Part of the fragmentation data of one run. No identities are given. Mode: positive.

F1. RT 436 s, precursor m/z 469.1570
126.1042:49 149.0246:64 151.1153:49 177.1323:55 183.1178:46 186.1308:55 229.0623:93 229.0747:100 273.1029:44 306.2460:44 343.1861:40 368.1766:39 387.2195:44 393.2781:38

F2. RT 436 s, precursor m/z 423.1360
139.1181:29 147.1189:38 158.1149:32 167.1048:23 240.2271:81 240.2397:100 241.2329:25 243.1916:23 281.1313:45 292.1956:30 308.0838:25 308.1672:35 323.1158:50 359.2070:25

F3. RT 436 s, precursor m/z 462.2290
83.0823:29 138.0590:41 177.0933:35 203.1424:34 213.1308:36 232.1421:33 275.1650:44 293.2336:36 305.1126:49 324.2038:30 365.2090:100 393.1246:38 397.0217:36 422.2079:61

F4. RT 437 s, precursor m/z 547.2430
99.0489:42 151.1128:19 166.1053:23 201.1110:81 265.1324:31 343.1997:21 361.2295:18 365.1639:24 375.1729:30 401.2266:100 411.1937:30 462.8008:19 487.3326:18 530.2426:18

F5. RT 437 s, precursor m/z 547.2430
139.0848:23 149.0268:22 201.1131:100 208.0737:18 265.1114:19 293.1494:14 299.6860:15 401.2237:30 432.3264:17 449.8276:28 464.9789:16 518.2736:22 529.2778:17 547.2422:94

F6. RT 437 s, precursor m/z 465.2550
95.0508:43 149.0294:34 209.0774:36 229.0620:63 240.2322:100 252.1891:57 253.1779:39 259.1667:64 265.1148:42 267.1476:34 280.0543:34 356.1225:53 447.2009:38 456.2516:48

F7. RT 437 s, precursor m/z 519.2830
175.0493:35 207.0644:30 225.0891:45 229.0663:35 242.2867:47 261.7253:57 265.1171:94 265.1293:45 265.2320:32 279.1320:100 399.2319:38 447.2853:78 472.2601:30 501.2870:48

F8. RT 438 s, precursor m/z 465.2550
191.9987:54 213.1999:52 235.1467:100 240.2307:54 240.2421:93 241.0863:47 265.1093:52 268.3030:63 295.1542:85 383.3427:76 387.6813:65 425.1687:52 443.2533:49 447.1223:50

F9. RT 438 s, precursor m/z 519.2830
193.0616:19 198.0714:11 206.0893:12 265.1045:16 265.1204:100 279.1294:52 279.1410:55 327.1420:12 419.0956:16 447.2798:15 447.2980:14 447.3187:11 462.1456:17 495.4446:20

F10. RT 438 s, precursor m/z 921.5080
157.0557:2 337.1520:4 430.2290:3 542.1089:4 605.2842:3 661.3998:3 673.8322:2 746.7153:4 830.3339:2 839.8425:3 880.7506:3 903.4606:3 905.0288:5 921.5001:100

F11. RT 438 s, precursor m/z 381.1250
109.0268:26 120.0847:30 128.9970:26 139.0120:29 168.0459:100 182.1212:29 218.1332:37 253.1535:33 276.2590:29 319.2059:52 340.1839:30 341.1953:34 345.1970:70 364.2336:40

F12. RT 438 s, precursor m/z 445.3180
143.0918:43 144.0948:59 207.0664:82 222.1623:52 266.1088:52 309.1701:96 329.1938:44 337.1682:85 362.2262:48 363.2660:54 363.2895:100 364.1189:48 376.2019:69 427.2398:59

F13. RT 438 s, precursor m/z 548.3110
133.0857:42 159.1023:100 229.0707:70 265.0998:40 266.1128:94 333.6888:42 391.1891:48 405.1916:40 427.9992:40 460.2132:44 476.2679:63 507.2100:51 521.3524:42 530.2901:65

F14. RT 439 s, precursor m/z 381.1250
105.0753:95 121.1039:73 133.0745:48 159.1202:64 176.1266:77 192.1430:53 223.1355:66 233.1097:59 248.1609:52 253.1223:80 278.1357:53 318.2356:59 321.2609:66 341.2091:100

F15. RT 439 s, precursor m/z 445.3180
94.0614:30 141.0714:32 175.0772:28 245.1158:29 263.1378:60 265.1137:52 286.2117:29 297.1589:29 323.0959:43 327.1906:37 395.3351:29 404.1121:100 427.2445:31 428.2932:31

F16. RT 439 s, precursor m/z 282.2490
83.0864:19 89.0635:12 105.0682:7 112.1135:100 113.1131:7 134.0703:6 134.0923:9 137.0259:17 147.0892:6 149.1024:7 207.0746:8 223.2225:7 238.1617:9 241.1196:7

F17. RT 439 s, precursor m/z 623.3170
133.0866:58 134.0966:61 139.0694:64 202.1178:49 359.8032:100 392.6961:68 414.2899:64 435.2792:68 459.2415:81 489.3093:51 559.3588:58 588.3425:60 600.9932:82 601.3425:50

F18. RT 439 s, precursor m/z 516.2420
143.9791:31 193.0619:43 221.0908:28 221.1031:25 226.1531:17 234.1206:18 275.1336:33 279.1326:100 280.1982:31 282.2063:33 309.2566:29 455.2670:20 457.2701:18 499.3151:22

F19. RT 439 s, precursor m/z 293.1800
86.1012:45 92.0570:52 109.0655:37 109.1049:45 119.0862:85 121.0599:100 133.1040:47 145.1064:30 149.0201:31 177.0963:53 181.1252:35 187.0666:38 187.1486:44 192.1071:46

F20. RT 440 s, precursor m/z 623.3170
133.0910:54 217.1077:44 268.1391:56 282.1110:44 313.2555:43 336.7589:54 424.2271:46 440.2888:100 537.1244:56 537.1458:48 546.2825:45 582.0891:40 594.8221:48 614.8322:73

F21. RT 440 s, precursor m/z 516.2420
133.0912:21 175.0561:23 180.1387:18 189.1336:16 193.0658:21 205.1063:22 233.1008:18 279.1266:39 279.1375:100 425.2136:20 471.2364:17 475.1941:15 487.7485:21 498.2171:21

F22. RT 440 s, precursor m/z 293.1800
81.0709:53 91.0615:38 93.0692:42 95.0506:100 105.0683:50 109.0682:96 114.0596:48 124.1134:44 133.1047:65 145.0990:83 148.0843:48 221.1600:49 247.1372:45 255.1116:76

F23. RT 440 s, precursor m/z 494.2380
121.1021:88 133.0838:77 144.0589:59 157.1031:100 187.1116:59 189.0159:67 199.1574:83 249.0816:65 259.1741:62 405.2127:85 413.2343:70 446.2973:76 465.2319:94 465.2570:98

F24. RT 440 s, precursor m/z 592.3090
112.1174:19 149.0214:13 213.1170:42 227.1242:20 280.1406:20 365.1913:14 365.2133:16 383.2121:40 387.1987:30 401.2144:32 466.2598:13 483.3486:18 539.2910:31 592.3126:100

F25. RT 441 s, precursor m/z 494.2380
181.1313:100 197.0520:47 209.1194:60 229.0426:46 231.0913:58 259.1137:57 293.1398:51 366.6956:61 412.2785:49 434.1784:52 435.8357:60 463.2267:79 485.2554:66 485.7581:49

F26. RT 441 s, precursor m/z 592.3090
207.0680:22 213.1118:33 246.0309:14 343.2709:14 383.2027:15 387.1919:32 401.2075:22 401.2229:21 415.2357:27 420.2578:17 510.2169:15 539.2925:25 551.1491:15 592.3176:100

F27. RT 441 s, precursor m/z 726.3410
112.1208:2 141.0201:2 186.1373:1 285.1679:2 376.2345:2 613.2991:2 629.2653:1 634.1192:1 650.3046:2 654.9867:2 682.3063:3 710.4529:2 723.1385:2 726.3509:100

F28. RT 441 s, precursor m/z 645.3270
157.0419:33 157.0494:100 157.0587:67 189.0965:33 410.9419:33 414.1399:39 467.2449:58 499.8355:52 522.1437:69 523.1447:55 523.1668:37 541.1652:35 551.1778:42 565.1199:46

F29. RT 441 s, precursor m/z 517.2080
177.1159:8 193.0620:10 193.0699:9 199.1244:16 221.0941:10 263.1024:8 279.1296:77 279.1409:100 289.1404:9 301.2089:9 312.1485:11 391.2612:8 407.1810:23 458.1735:12

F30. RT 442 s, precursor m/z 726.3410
115.0768:3 131.0542:3 286.1495:3 354.1755:6 383.6980:5 458.0806:4 476.2945:3 583.3142:4 629.2863:7 644.1037:6 673.4332:3 717.5555:3 724.7922:3 726.3398:100

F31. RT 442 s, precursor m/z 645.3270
157.0495:100 207.0726:72 215.0930:28 265.1169:42 290.1879:28 395.1179:35 413.1307:76 521.1789:27 522.1595:57 548.2043:29 568.2882:36 599.2451:30 605.2344:27 639.8018:31

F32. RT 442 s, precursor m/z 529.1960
149.0250:100 189.0645:17 207.0633:82 207.0758:24 240.1255:10 265.1022:25 265.1164:34 273.1474:12 296.1592:15 301.0671:10 353.6808:14 448.1892:11 500.7459:14 529.1997:17

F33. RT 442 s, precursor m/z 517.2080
139.0796:8 167.1122:6 193.0620:7 207.0638:8 221.0888:12 221.0961:7 233.0878:8 235.1021:7 241.0746:8 263.1308:10 279.1341:100 279.1523:13 280.1365:8 309.3013:6

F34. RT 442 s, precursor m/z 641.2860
146.0579:37 229.0403:26 265.1036:46 265.1668:27 279.1365:100 307.1851:27 360.2367:34 379.1997:27 461.2493:32 559.1185:43 559.7941:40 612.3127:31 616.3481:40 624.3859:28

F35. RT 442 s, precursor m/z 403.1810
149.0289:100 156.0287:46 163.1176:71 180.1454:46 203.1424:48 208.0781:55 262.2234:55 262.2390:55 286.1157:48 328.1644:49 329.0762:45 344.2299:56 346.1924:46 403.1860:75

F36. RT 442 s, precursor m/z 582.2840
144.0944:32 158.0613:13 243.0736:13 265.1086:18 345.1493:17 345.1614:13 359.1548:19 389.2044:16 444.2581:13 518.3166:14 522.3145:13 538.2899:15 543.1371:100 543.1595:71

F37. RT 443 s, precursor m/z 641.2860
197.0556:32 207.0688:70 229.0501:74 243.1172:33 259.2357:50 279.1338:49 354.1584:29 491.2233:28 511.1574:28 559.1061:100 560.1234:60 577.1440:27 612.3027:27 641.2804:48

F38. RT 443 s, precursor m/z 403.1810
149.0261:72 151.1215:42 178.0825:43 180.1499:69 181.1285:47 207.0644:54 217.1169:50 262.2303:100 279.1407:43 322.1920:96 343.1614:44 344.1937:68 359.1747:45 403.1813:99

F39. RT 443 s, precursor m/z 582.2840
100.1150:7 149.0345:10 158.9776:8 187.1092:7 207.0763:7 273.0951:7 293.1534:10 343.1785:10 345.1460:7 359.1573:11 427.0090:7 440.2241:7 543.1494:100 573.3252:10

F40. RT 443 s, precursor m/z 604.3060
149.0672:49 215.0900:52 216.1049:51 269.1401:54 326.1098:47 383.2209:56 427.0273:47 485.6855:77 523.1091:100 545.3343:48 565.1206:100 575.8211:83 587.2640:55 587.7665:94

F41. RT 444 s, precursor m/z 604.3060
157.0514:24 157.0948:14 227.1443:19 265.1147:14 306.2190:18 346.1818:15 350.2064:14 383.2118:28 420.1400:15 460.3374:14 525.3076:15 565.1349:100 565.1569:18 569.3029:38

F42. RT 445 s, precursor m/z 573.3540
322.2759:6 336.2538:20 350.2708:15 354.2639:19 354.2787:6 355.2852:4 368.2801:29 421.3436:23 449.3382:10 467.3479:100 468.3450:9 468.3612:11 495.3542:4 513.3527:14

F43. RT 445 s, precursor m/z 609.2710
211.0981:64 275.1682:52 297.2390:75 328.1539:60 393.2605:66 403.1006:46 421.1866:67 423.2015:93 423.2150:76 449.7065:45 461.1365:45 461.1466:100 564.2631:47 591.3793:47

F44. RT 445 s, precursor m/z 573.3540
237.1908:10 322.2789:9 336.2540:25 350.2676:15 354.2565:13 354.2708:9 368.2803:25 382.2625:7 421.3472:19 467.3468:100 468.3512:19 469.0863:7 495.3345:7 513.3536:14

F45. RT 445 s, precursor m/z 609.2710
143.1183:37 209.0844:41 215.0905:46 325.1789:47 399.1960:49 403.1085:64 409.9958:46 421.1807:48 423.1933:44 423.2157:100 424.9461:70 436.0981:38 473.1564:51 591.3276:37

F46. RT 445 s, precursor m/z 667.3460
137.0445:69 191.0438:62 196.0373:100 265.1007:60 285.1739:54 306.1199:66 413.1648:60 436.9247:84 487.2580:51 587.2939:74 602.5775:76 634.4701:78 638.3307:69 650.8192:72

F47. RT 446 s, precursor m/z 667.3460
211.1558:81 221.1504:63 225.0928:92 265.1213:100 343.2695:88 370.1030:77 430.2215:67 455.3381:69 534.7454:65 537.6481:67 563.1718:81 588.1022:94 649.3524:88 650.3343:81

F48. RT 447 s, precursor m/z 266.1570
107.0843:26 109.0668:25 121.1074:26 123.0776:40 137.1020:22 149.1364:21 154.0717:21 164.0694:100 192.0646:69 192.0761:27 206.1105:27 210.0814:24 237.1552:26 250.1588:32

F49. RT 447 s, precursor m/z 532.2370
191.0737:70 198.1381:65 207.0698:76 227.1685:71 251.0884:75 263.1414:68 289.1435:62 291.1351:60 305.0992:60 324.7346:71 359.0724:71 417.0669:100 419.1734:87 434.2804:63

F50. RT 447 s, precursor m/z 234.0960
91.0571:50 106.0667:86 106.0794:56 107.0496:42 119.0520:50 119.0849:84 124.0885:48 160.1121:45 185.0768:45 186.1335:44 189.1336:61 206.0907:62 206.1084:100 218.0933:61

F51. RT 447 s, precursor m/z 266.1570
85.1037:21 121.1018:21 122.0602:18 124.0697:20 149.0263:34 150.0291:71 150.0424:24 164.0726:100 192.0687:94 207.1642:21 231.1497:19 237.1651:33 238.1591:37 250.1522:39

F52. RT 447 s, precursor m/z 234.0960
93.0574:36 105.0701:26 121.0897:19 121.1062:19 123.1178:24 129.0679:46 131.0694:21 134.1032:24 134.9011:22 136.0761:19 171.1129:18 175.0707:18 175.1622:100 188.1463:37

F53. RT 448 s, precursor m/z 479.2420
109.0684:66 192.1008:50 240.0856:51 242.1862:54 283.0876:47 306.2119:53 341.1109:63 348.1573:47 350.1990:100 419.1877:43 435.2007:46 438.1579:83 461.2657:47 462.2744:57

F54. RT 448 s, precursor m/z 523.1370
148.0956:28 207.0624:86 225.0741:60 234.0169:30 260.0902:30 272.1477:22 280.0707:34 289.1477:23 309.0777:100 310.0755:25 351.2011:22 405.8712:24 428.8832:26 520.2596:23

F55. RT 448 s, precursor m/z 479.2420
124.1110:100 132.0833:65 132.0992:71 163.0711:62 167.0936:69 177.0978:92 194.0875:87 197.0421:65 248.1750:71 252.1676:85 265.1018:100 314.0077:67 387.1633:73 396.9719:67

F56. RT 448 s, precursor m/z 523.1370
148.0909:17 149.0276:33 207.0646:15 224.0720:28 235.1045:22 237.0679:13 247.0738:14 259.1631:16 309.0742:50 317.1980:13 375.1979:22 505.2233:13 506.3277:13 523.1445:100

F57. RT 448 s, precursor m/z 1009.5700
201.0397:3 511.1416:4 511.1721:5 653.3484:3 770.6760:5 815.4908:3 855.4109:3 901.1064:3 972.2990:3 974.5427:3 983.3118:4 991.4055:3 1001.8063:3 1009.5628:100

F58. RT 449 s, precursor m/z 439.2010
53.0404:9 137.0986:8 175.0392:11 183.1062:9 194.0883:14 239.0994:8 241.2457:8 251.0882:10 282.2526:9 316.9132:9 339.1668:11 348.2047:8 422.2545:8 439.2066:100

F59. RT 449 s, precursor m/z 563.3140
121.0990:31 149.0228:36 207.0657:47 222.1323:100 299.1649:39 300.1151:29 311.1140:37 312.1758:33 336.1869:42 412.2979:34 435.3047:38 479.2387:36 503.2896:33 519.2236:31

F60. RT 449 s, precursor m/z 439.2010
147.1197:14 149.0204:14 149.0983:23 152.0788:14 161.0668:30 191.1680:36 219.1361:53 339.2586:14 376.2561:18 377.2757:14 398.1960:33 399.1585:30 407.2031:19 439.2002:100

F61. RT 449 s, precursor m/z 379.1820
79.0500:54 112.1116:54 133.1046:46 151.1522:68 152.0699:54 175.0592:55 177.0867:65 179.1055:86 185.1346:53 263.1596:47 277.1134:62 319.1710:63 320.1985:100 379.1814:81

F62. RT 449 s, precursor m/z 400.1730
121.1054:14 142.1637:14 192.1706:15 218.1254:17 275.1801:15 285.1218:15 323.3019:14 327.1445:20 328.1489:100 359.1844:29 359.2162:15 360.2698:15 382.2500:30 400.1687:19

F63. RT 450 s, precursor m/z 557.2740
205.0858:51 311.6987:70 355.1793:58 364.2522:54 447.2739:78 457.1764:53 472.1806:99 484.2914:100 497.2809:72 515.1646:54 516.8054:74 540.2294:61 540.3192:53 543.5877:88

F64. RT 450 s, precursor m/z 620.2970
239.1120:20 259.1483:18 279.1371:46 326.1594:18 381.1461:22 434.3712:18 472.1473:16 537.1238:22 538.1411:95 539.1292:42 581.1319:27 592.3218:14 596.9437:15 620.3056:100

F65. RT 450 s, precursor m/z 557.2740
137.0740:7 141.0351:6 217.1732:6 245.1197:11 256.1151:8 291.0798:10 292.2268:12 399.2912:7 470.3329:8 478.3109:7 484.1266:7 522.2188:7 525.3132:9 557.2713:100

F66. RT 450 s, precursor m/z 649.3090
146.0574:20 146.0657:36 149.0244:21 155.0790:16 194.1636:34 219.1094:18 247.1061:42 247.1148:100 330.2175:17 383.1693:20 411.1886:29 428.1770:46 435.1223:32 602.7897:19

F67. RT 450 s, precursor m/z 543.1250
160.0746:52 207.0679:70 331.7253:45 383.2293:62 422.2536:50 439.1245:100 442.1620:53 443.2064:41 462.3028:43 464.3785:47 483.2283:45 499.2384:81 503.2323:45 512.3198:48

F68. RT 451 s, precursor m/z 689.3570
147.1259:3 251.0976:3 279.1474:3 485.2126:4 507.1814:3 524.1640:3 569.1357:4 589.0114:3 590.8966:3 600.7958:3 611.2831:3 611.3795:3 628.7190:3 689.3627:100

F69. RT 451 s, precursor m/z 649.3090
120.0858:43 146.0581:35 194.1558:44 215.1029:36 222.1470:41 222.1572:40 247.1018:39 247.1162:65 269.0995:59 428.1773:65 432.2864:49 435.1281:65 435.1386:33 649.2993:100

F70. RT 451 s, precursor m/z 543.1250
95.0899:55 107.0958:61 220.0942:49 226.1644:62 228.0904:56 229.0533:52 269.1031:47 329.1347:57 345.1275:100 359.1203:67 440.1402:95 458.1476:52 494.7905:55 497.0273:54

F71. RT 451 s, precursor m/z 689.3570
123.0848:9 263.0929:9 279.0968:12 292.0805:8 329.1407:13 434.7762:8 517.2673:13 534.2668:8 550.2938:8 627.4340:20 650.0479:9 660.3594:18 684.9940:8 689.3533:100

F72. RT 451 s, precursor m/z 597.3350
165.1248:40 231.0689:60 254.1866:39 261.0985:61 308.1755:100 318.1236:42 339.1980:51 347.1255:63 350.3889:42 410.2214:66 436.3068:62 457.0704:53 480.2591:58 590.2793:44

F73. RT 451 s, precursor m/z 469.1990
84.0499:24 107.0916:48 153.0950:23 199.1540:32 247.1506:23 248.1336:23 260.1076:34 262.1431:24 287.1553:34 337.1808:25 338.1496:41 428.2380:26 429.1270:22 429.1844:100

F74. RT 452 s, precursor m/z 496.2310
155.0686:19 186.1043:15 186.8912:15 211.0499:16 230.1957:35 232.0960:14 234.0956:16 273.1378:20 278.0939:25 398.2734:16 429.1903:17 453.2548:32 455.1942:17 496.2340:100

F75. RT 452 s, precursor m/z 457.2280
83.0854:7 151.0444:9 201.1323:9 221.0845:6 229.1382:8 274.1941:100 274.2064:28 292.2026:11 309.2988:7 313.3336:7 324.1588:10 351.1294:9 358.1558:9 457.2299:19

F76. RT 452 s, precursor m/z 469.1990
119.0920:19 209.1064:18 282.2624:17 303.1779:16 328.1061:48 360.0906:19 388.1287:33 394.2538:24 423.2471:29 428.2590:19 429.1319:34 429.1801:50 429.1951:100 429.2260:19

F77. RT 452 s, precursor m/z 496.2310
133.0928:38 231.1437:50 231.2206:46 241.1806:54 253.1347:41 283.2114:100 296.1734:68 323.1504:48 363.2384:39 417.2724:61 435.2817:43 449.2149:36 455.1974:62 496.2289:96

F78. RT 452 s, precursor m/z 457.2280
119.0889:10 199.0879:7 248.1470:11 265.1048:6 274.1939:100 275.1960:5 297.1385:6 308.1871:7 310.2125:7 358.2304:6 398.2318:6 400.1794:6 417.1876:7 457.2292:21

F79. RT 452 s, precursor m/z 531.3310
266.1103:20 279.1168:40 291.1708:19 297.1511:21 308.2755:25 326.2685:100 340.2831:75 340.3051:25 373.2809:31 374.1800:29 434.2639:18 439.3590:54 460.3004:34 531.3389:24

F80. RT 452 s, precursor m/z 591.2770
93.0758:30 177.0645:35 247.1274:43 279.1325:46 307.2303:32 331.1898:59 339.1529:58 357.1817:81 383.2684:38 464.3462:35 465.2690:30 476.1924:49 573.2635:100 574.2944:32

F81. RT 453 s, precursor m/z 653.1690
149.0278:23 171.0187:33 215.1013:36 219.1078:34 251.0953:37 265.1103:37 413.1919:28 439.0896:100 564.2083:28 570.6829:62 576.6184:34 596.1583:26 600.7206:25 636.3348:33

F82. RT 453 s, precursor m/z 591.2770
101.0634:52 130.0932:56 261.1934:49 318.0746:56 353.2236:55 381.1738:56 401.1961:66 410.1997:100 428.2149:56 499.2428:56 527.2988:57 539.2925:52 552.3066:56 574.3202:69

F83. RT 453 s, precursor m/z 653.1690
149.0266:91 207.0708:60 247.0994:85 323.1649:72 339.1216:100 348.1605:58 348.1751:57 401.4533:95 421.0851:57 451.9927:97 526.2448:64 634.6681:55 636.2258:75 636.3120:51

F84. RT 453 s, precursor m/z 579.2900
111.0475:63 112.1164:100 133.1070:61 145.0953:53 162.0977:48 261.0472:69 261.1473:49 375.2376:75 395.3222:63 419.1827:63 488.3051:69 533.3074:52 550.7753:90 570.3005:83

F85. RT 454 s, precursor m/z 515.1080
149.0228:7 149.0298:17 171.0064:12 207.0646:42 207.0790:8 229.0369:21 229.0483:100 229.0583:35 256.9959:9 344.2016:6 367.1195:7 392.2140:7 441.2589:7 487.2548:7

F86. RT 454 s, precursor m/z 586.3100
89.0618:29 185.0804:88 297.1573:38 314.1837:41 346.1220:29 357.1904:40 372.1760:100 388.1139:33 532.2756:42 545.1341:80 545.2405:43 546.1423:36 551.2128:66 586.3099:75

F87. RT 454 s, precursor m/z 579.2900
172.1109:52 219.0924:56 334.2150:60 337.2289:73 339.1241:84 417.2085:60 481.4213:100 500.3595:94 536.2815:63 550.2836:98 550.7713:74 561.3389:67 570.2941:51 573.9811:63

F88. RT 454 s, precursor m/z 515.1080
149.0238:21 171.0008:4 207.0654:52 217.1569:4 229.0465:100 230.1316:6 265.1058:5 303.2079:4 368.1984:7 388.1325:6 411.2174:6 416.2623:4 487.2501:4 509.5675:7

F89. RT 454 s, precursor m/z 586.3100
96.0546:57 128.0544:65 183.0952:54 185.0874:97 229.1100:79 305.0864:54 305.1344:100 313.1524:97 390.6736:57 413.1330:72 481.8073:54 499.0597:57 522.2698:75 577.7983:80

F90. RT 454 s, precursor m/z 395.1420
94.0723:44 129.0270:57 166.1716:57 171.0962:56 171.1091:46 207.1115:48 209.0850:57 240.1916:71 251.1352:43 252.1118:83 292.1683:48 339.1652:52 349.2389:61 355.2029:100

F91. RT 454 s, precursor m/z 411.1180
166.1319:30 193.1312:14 198.9706:100 200.1688:17 205.1010:26 242.9604:37 253.0934:12 284.7993:25 288.0427:15 288.0638:18 327.0411:25 327.0660:22 328.0478:19 371.2055:14

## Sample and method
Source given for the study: cover crops
Preparation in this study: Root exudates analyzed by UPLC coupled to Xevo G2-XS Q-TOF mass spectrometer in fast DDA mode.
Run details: material: root exudate
Project: CoverCrop RootExudates LCMS/MS DDA
